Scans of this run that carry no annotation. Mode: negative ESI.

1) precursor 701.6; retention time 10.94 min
(126.9, 4), (298.3, 2),
(312.3, 13), (314.3, 3),
(329.3, 2), (476.3, 3),
(477.3, 3), (641.6, 100),
(642.6, 62), (643.6, 15),
(701.5, 3)

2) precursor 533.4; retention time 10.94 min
(312.3, 1), (431.3, 1),
(457.4, 2), (473.4, 100),
(473.4, 1), (473.9, 1),
(474.3, 1), (474.4, 45),
(475.4, 11), (533.3, 2),
(533.4, 10), (533.4, 1)

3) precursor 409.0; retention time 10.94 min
(389.3, 100), (391.3, 27),
(409.3, 21)

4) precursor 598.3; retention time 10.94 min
(126.9, 4), (269.2, 3),
(532.4, 5), (533.4, 100),
(534.3, 4), (534.4, 50),
(535.4, 12), (536.4, 8)

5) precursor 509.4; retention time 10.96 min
(433.3, 100), (473.4, 85),
(509.3, 85)

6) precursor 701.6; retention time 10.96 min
(126.9, 3), (228.8, 2),
(312.3, 12), (577.3, 2),
(641.6, 100), (642.5, 2),
(642.6, 55), (643.6, 11),
(701.4, 2), (701.5, 3)

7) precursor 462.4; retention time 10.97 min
(112.0, 75), (157.1, 13),
(166.1, 87), (184.1, 75),
(462.4, 100)

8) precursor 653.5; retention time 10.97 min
(115.0, 6), (119.0, 8),
(126.9, 5), (145.0, 5),
(163.0, 7), (169.0, 6),
(171.0, 13), (189.0, 25),
(190.0, 5), (258.8, 5),
(312.3, 100), (313.3, 22),
(356.3, 7), (484.3, 52),
(485.3, 8), (608.1, 6),
(617.5, 6)

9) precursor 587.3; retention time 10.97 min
(115.0, 19), (126.9, 96),
(255.2, 45), (425.4, 19),
(533.4, 100), (534.4, 53),
(543.2, 22)

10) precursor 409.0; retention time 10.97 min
(389.3, 100), (390.3, 37),
(409.3, 49)

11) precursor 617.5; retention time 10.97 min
(363.2, 100), (364.2, 27),
(365.2, 12), (531.4, 80),
(532.4, 7), (532.4, 28),
(533.4, 14), (601.5, 78),
(602.5, 36), (603.4, 6),
(603.5, 6), (617.5, 30)

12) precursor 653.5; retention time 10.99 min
(119.0, 17), (163.0, 11),
(213.0, 12), (312.3, 100),
(313.3, 25), (484.3, 37),
(485.3, 14)

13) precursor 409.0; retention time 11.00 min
(389.3, 51), (390.3, 100),
(391.2, 68), (409.3, 52)

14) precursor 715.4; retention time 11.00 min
(126.9, 6), (241.2, 5),
(264.8, 4), (283.3, 5),
(312.3, 100), (314.1, 4),
(365.1, 12), (514.3, 5),
(649.4, 4), (653.6, 4),
(683.4, 14), (713.4, 7),
(715.4, 25)

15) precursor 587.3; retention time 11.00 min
(113.0, 11), (115.0, 13),
(126.9, 100), (533.4, 43),
(534.4, 16), (535.3, 9),
(539.3, 9), (543.2, 40)

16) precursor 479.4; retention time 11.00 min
(383.3, 100), (479.3, 96)

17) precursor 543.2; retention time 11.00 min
(126.9, 100), (391.3, 13)

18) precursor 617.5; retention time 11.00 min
(126.9, 27), (138.1, 6),
(335.2, 7), (363.2, 93),
(364.2, 43), (531.4, 76),
(532.4, 26), (533.4, 11),
(601.4, 100), (602.4, 7),
(602.5, 52), (603.4, 14),
(617.5, 51)

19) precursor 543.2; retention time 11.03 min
(126.9, 100), (467.2, 16),
(543.2, 17)

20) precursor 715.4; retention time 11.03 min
(114.9, 4), (126.9, 7),
(163.0, 4), (283.3, 7),
(283.3, 4), (312.3, 100),
(314.1, 4), (328.3, 4),
(329.3, 4), (365.1, 7),
(429.1, 4), (550.3, 5),
(651.4, 7), (652.4, 5),
(653.6, 5), (669.6, 5),
(670.6, 8), (681.4, 4),
(683.4, 9), (713.4, 4),
(715.4, 33)

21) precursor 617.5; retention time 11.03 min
(363.2, 79), (364.2, 38),
(365.2, 8), (365.2, 7),
(531.4, 100), (532.2, 7),
(532.4, 65), (533.4, 10),
(601.4, 78), (602.5, 60),
(603.5, 15), (603.5, 6),
(617.5, 23)

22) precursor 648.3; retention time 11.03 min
(126.9, 100)

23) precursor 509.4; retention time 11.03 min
(364.2, 93), (433.3, 100),
(479.3, 80)

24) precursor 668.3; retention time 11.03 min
(116.9, 62), (339.3, 89),
(478.3, 62), (533.4, 100),
(619.5, 70)

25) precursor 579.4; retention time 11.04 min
(126.9, 100), (533.3, 39),
(534.4, 61)

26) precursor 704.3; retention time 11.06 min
(126.9, 12), (227.2, 5),
(242.9, 4), (312.3, 72),
(313.3, 11), (641.6, 16),
(642.6, 100), (642.6, 4),
(643.6, 26), (644.6, 17)

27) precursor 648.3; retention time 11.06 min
(126.9, 100)

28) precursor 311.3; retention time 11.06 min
(264.3, 43), (311.3, 100)

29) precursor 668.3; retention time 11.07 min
(172.8, 72), (216.8, 78),
(533.4, 100), (608.6, 60),
(620.5, 90)

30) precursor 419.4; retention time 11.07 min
(113.0, 100)

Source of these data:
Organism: Asparagopsis taxiformis
MS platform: Bruker timsTOF
Material: gametophyte thalli
Sampling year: 2021
Time: Fall
Sample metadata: site: Bat galim; month: 10
Project: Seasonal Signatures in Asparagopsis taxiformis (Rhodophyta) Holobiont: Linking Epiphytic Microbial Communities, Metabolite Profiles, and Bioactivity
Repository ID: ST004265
